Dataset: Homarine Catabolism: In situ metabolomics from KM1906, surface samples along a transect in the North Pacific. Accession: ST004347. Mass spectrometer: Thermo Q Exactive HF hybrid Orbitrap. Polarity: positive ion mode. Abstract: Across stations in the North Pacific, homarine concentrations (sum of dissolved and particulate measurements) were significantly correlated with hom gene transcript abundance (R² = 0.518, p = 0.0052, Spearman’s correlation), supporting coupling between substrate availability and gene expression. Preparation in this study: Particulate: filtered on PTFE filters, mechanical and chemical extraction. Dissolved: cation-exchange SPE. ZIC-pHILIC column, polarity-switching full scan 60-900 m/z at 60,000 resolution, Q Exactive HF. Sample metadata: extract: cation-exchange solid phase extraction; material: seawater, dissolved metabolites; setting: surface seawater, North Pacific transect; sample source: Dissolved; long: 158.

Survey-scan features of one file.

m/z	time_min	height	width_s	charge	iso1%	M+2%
121.076	12.36	1.5e4	54	-	-	-
160.181	12.36	1.4e4	21	-	-	-
136.022	12.37	5.8e4	270	-	-	-
227.269	12.37	2.0e4	23	-	-	-
417.126	12.37	1.9e4	18	-	-	-
246.099	12.37	1.8e4	67	-	-	-
384.359	12.37	1.5e4	7	-	-	-
459.095	12.37	1.5e4	14	-	-	-
495.116	12.39	3.0e4	15	-	-	-
545.111	12.40	3.3e4	13	-	-	-
462.123	12.40	2.7e4	19	-	-	-
101.079	12.40	1.8e4	10	-	-	-
433.103	12.42	6.5e4	12	-	-	-
211.042	12.42	5.0e4	14	-	-	-
374.195	12.42	4.4e4	15	-	-	-
398.124	12.42	3.6e4	19	-	-	-
477.105	12.42	3.2e4	8	-	-	-
418.160	12.42	3.0e4	15	-	-	-
340.268	12.42	2.1e4	53	-	-	-
455.085	12.42	1.8e4	17	-	-	-
435.105	12.42	1.6e4	13	-	-	-
261.143	12.42	1.5e4	4	-	-	-
374.137	12.42	1.4e4	10	-	-	-
433.134	12.42	1.4e4	7	-	-	-
588.234	12.44	6.6e4	14	-	-	-
726.347	12.44	4.5e4	11	-	-	-
89.042	12.44	2.6e4	14	-	-	-
815.284	12.44	2.0e4	11	-	-	-
304.248	12.44	1.7e4	17	-	-	-
455.123	12.45	2.3e4	13	-	-	-
195.088	12.45	2.0e4	98	-	-	-
166.050	12.45	1.8e4	82	-	-	-
505.092	12.45	1.7e4	11	-	-	-
730.299	12.47	4.1e4	11	-	-	-
375.139	12.47	3.6e4	16	-	-	-
460.125	12.47	2.8e4	16	-	-	-
131.163	12.47	1.6e4	27	-	-	-
515.163	12.48	4.2e4	11	-	-	-
392.116	12.48	2.0e4	15	-	-	-
370.184	12.48	2.0e4	13	-	-	-
238.107	12.48	1.7e4	17	-	-	-
288.289	12.48	1.5e4	11	-	-	-
400.222	12.50	5.1e4	19	-	-	-
60.058	12.50	4.5e4	70	-	-	-
337.153	12.50	3.7e4	18	-	-	-
627.145	12.50	1.8e4	11	-	-	-
227.272	12.50	1.6e4	36	-	-	-
415.102	12.50	1.6e4	12	-	-	-
355.021	12.50	1.4e4	9	-	-	-
543.162	12.51	5.5e4	13	-	-	-
649.108	12.51	3.3e4	17	-	-	-
346.066	12.51	2.0e4	8	-	-	-
140.107	12.51	1.7e4	7	-	-	-
329.280	12.51	1.6e4	39	-	-	-
158.096	12.51	1.5e4	22	-	-	-
243.059	12.54	5.2e4	13	-	-	-
226.047	12.54	2.9e4	13	-	-	-
520.176	12.54	2.6e4	11	-	-	-
537.145	12.54	2.5e4	13	-	-	-
314.147	12.54	2.2e4	80	-	-	-
499.185	12.54	1.8e4	7	-	-	-
687.195	12.54	1.6e4	6	-	-	-
360.180	12.54	1.5e4	14	-	-	-
549.170	12.56	6.4e4	9	-	-	-
311.057	12.56	6.4e4	9	-	-	-
224.014	12.56	3.8e4	14	-	-	-
352.909	12.56	1.9e4	60	-	-	-
208.049	12.56	1.8e4	15	-	-	-
204.979	12.56	1.7e4	12	-	-	-
315.301	12.56	1.7e4	21	-	-	-
333.039	12.58	4.4e4	9	-	-	-
202.032	12.58	3.5e4	14	-	-	-
544.214	12.58	3.4e4	11	-	-	-
481.120	12.58	1.7e4	16	-	-	-
570.147	12.58	1.7e4	8	-	-	-
265.041	12.59	4.4e4	15	-	-	-
593.133	12.59	2.6e4	8	-	-	-
383.010	12.59	2.4e4	8	-	-	-
176.067	12.59	2.1e4	13	-	-	-
248.030	12.59	1.9e4	11	-	-	-
71.050	12.59	1.6e4	11	-	-	-
228.997	12.61	6.8e4	16	-	-	-
571.151	12.61	5.7e4	11	-	-	-
264.007	12.61	3.5e4	15	-	-	-
361.028	12.61	2.7e4	8	-	-	-
329.979	12.61	2.4e4	7	-	-	-
227.081	12.61	1.9e4	14	-	-	-
227.269	12.61	1.6e4	13	-	-	-
362.970	12.61	1.4e4	8	-	-	-
92.071	12.62	2.5e4	31	-	-	-
293.030	12.62	2.4e4	12	-	-	-
242.025	12.62	2.3e4	14	-	-	-
572.911	12.62	1.7e4	7	-	-	-
217.998	12.62	1.7e4	10	-	-	-
190.057	12.64	5.1e4	13	-	-	-
236.039	12.65	2.3e4	10	-	-	-
232.968	12.65	2.0e4	13	-	-	-
126.019	12.65	1.7e4	11	-	-	-
280.003	12.65	1.7e4	6	-	-	-
123.117	12.65	1.7e4	25	-	-	-
158.118	12.65	1.5e4	36	-	-	-
170.118	12.65	1.5e4	10	-	-	-
124.043	12.67	2.2e4	9	-	-	-
218.990	12.67	1.6e4	12	-	-	-
156.102	12.67	1.5e4	8	-	-	-
172.024	12.68	3.7e4	13	-	-	-
273.986	12.68	2.9e4	13	-	-	-
412.942	12.68	1.6e4	10	-	-	-
258.021	12.70	3.3e4	13	-	-	-
215.988	12.70	2.7e4	14	-	-	-
278.969	12.72	2.8e4	14	-	-	-
416.847	12.75	1.7e4	70	-	-	-
476.891	12.75	1.7e4	26	-	-	-
357.880	12.76	1.6e4	11	-	-	-
131.163	12.76	1.4e4	23	-	-	-
275.928	12.78	3.7e4	70	-	-	-
438.829	12.78	1.7e4	7	-	-	-
416.373	12.78	1.5e4	63	-	-	-
375.887	12.79	2.0e4	49	-	-	-
358.877	12.79	1.9e4	52	-	-	-
204.033	12.81	2.4e4	16	-	-	-
296.918	12.81	2.3e4	67	-	-	-
212.056	12.83	4.9e4	13	-	-	-
60.058	12.84	4.2e4	25	-	-	-
86.097	12.84	2.9e4	21	-	-	-
96.045	12.86	6.0e4	18	-	-	-
96.056	12.86	5.8e4	14	-	-	-
85.051	12.86	4.7e4	18	-	-	-
120.056	12.86	4.6e4	8	-	-	-
69.045	12.86	4.4e4	9	-	-	-
107.061	12.86	2.7e4	12	-	-	-
124.051	12.86	2.4e4	21	-	-	-
97.051	12.86	2.2e4	21	-	-	-
135.067	12.86	1.8e4	27	-	-	-
106.066	12.86	1.7e4	15	-	-	-
404.859	12.86	1.5e4	15	-	-	-
105.070	12.86	1.4e4	11	-	-	-
123.055	12.87	3.1e4	21	-	-	-
298.909	12.87	2.3e4	22	-	-	-
115.050	12.87	1.4e4	36	-	-	-
98.060	12.89	1.8e4	11	-	-	-
153.091	12.89	1.7e4	21	-	-	-
304.937	12.89	1.7e4	10	-	-	-
280.900	12.90	3.3e4	31	-	-	-
316.955	12.90	2.3e4	37	-	-	-
198.950	12.90	1.9e4	32	-	-	-
128.107	12.90	1.7e4	83	-	-	-
109.076	12.90	1.6e4	54	-	-	-
219.936	12.90	1.5e4	14	-	-	-
378.862	12.92	3.7e4	70	-	-	-
279.903	12.92	2.8e4	54	-	-	-
300.977	12.92	2.7e4	22	-	-	-
113.046	12.92	1.9e4	18	-	-	-
136.062	12.92	1.8e4	115	-	-	-
108.045	12.92	1.5e4	18	-	-	-
99.067	12.92	1.5e4	52	-	-	-
315.301	12.92	1.5e4	9	-	-	-
284.295	12.92	1.4e4	6	-	-	-
140.959	12.93	7.2e4	78	-	-	-
333.056	12.93	2.2e4	37	-	-	-
175.054	12.93	1.6e4	48	-	-	-
165.068	12.93	1.6e4	57	-	-	-
360.852	12.93	1.5e4	17	-	-	-
383.877	12.93	1.5e4	22	-	-	-
300.885	12.95	7.1e4	72	-	-	-
97.077	12.95	5.5e4	432	-	-	-
380.859	12.95	1.7e4	45	-	-	-
106.053	12.95	1.5e4	65	-	-	-
73.085	12.95	1.5e4	71	-	-	-
209.154	12.95	1.4e4	8	-	-	-
244.933	12.95	1.4e4	13	-	-	-
356.881	12.97	6.6e4	71	-	-	-
77.039	12.97	3.3e4	74	-	-	-
315.921	12.97	3.3e4	53	-	-	-
314.147	12.97	1.8e4	23	-	-	-
212.033	12.97	1.5e4	71	-	-	-
110.060	12.97	1.5e4	41	-	-	-
256.165	12.97	1.5e4	9	-	-	-
475.893	12.98	2.7e4	67	-	-	-
93.045	12.98	1.9e4	34	-	-	-
227.269	13.00	1.9e4	28	-	-	-
438.829	13.00	1.8e4	28	-	-	-
322.867	13.01	1.7e4	58	-	-	-
182.027	13.01	1.5e4	13	-	-	-
140.107	13.01	1.4e4	33	-	-	-
327.078	13.01	1.4e4	8	-	-	-
186.953	13.01	1.4e4	42	-	-	-
338.870	13.03	2.7e4	27	-	-	-
252.046	13.03	1.7e4	33	-	-	-
228.105	13.03	1.6e4	21	-	-	-
274.937	13.03	1.5e4	7	-	-	-
210.196	13.04	2.3e4	93	-	-	-
129.957	13.04	2.1e4	70	-	-	-
144.081	13.04	2.0e4	25	-	-	-
357.099	13.08	1.8e4	46	-	-	-
195.122	13.08	1.7e4	69	-	-	-
76.076	13.08	1.5e4	25	-	-	-
105.034	13.09	2.0e4	35	-	-	-
358.201	13.09	1.6e4	22	-	-	-
107.086	13.09	1.5e4	38	-	-	-
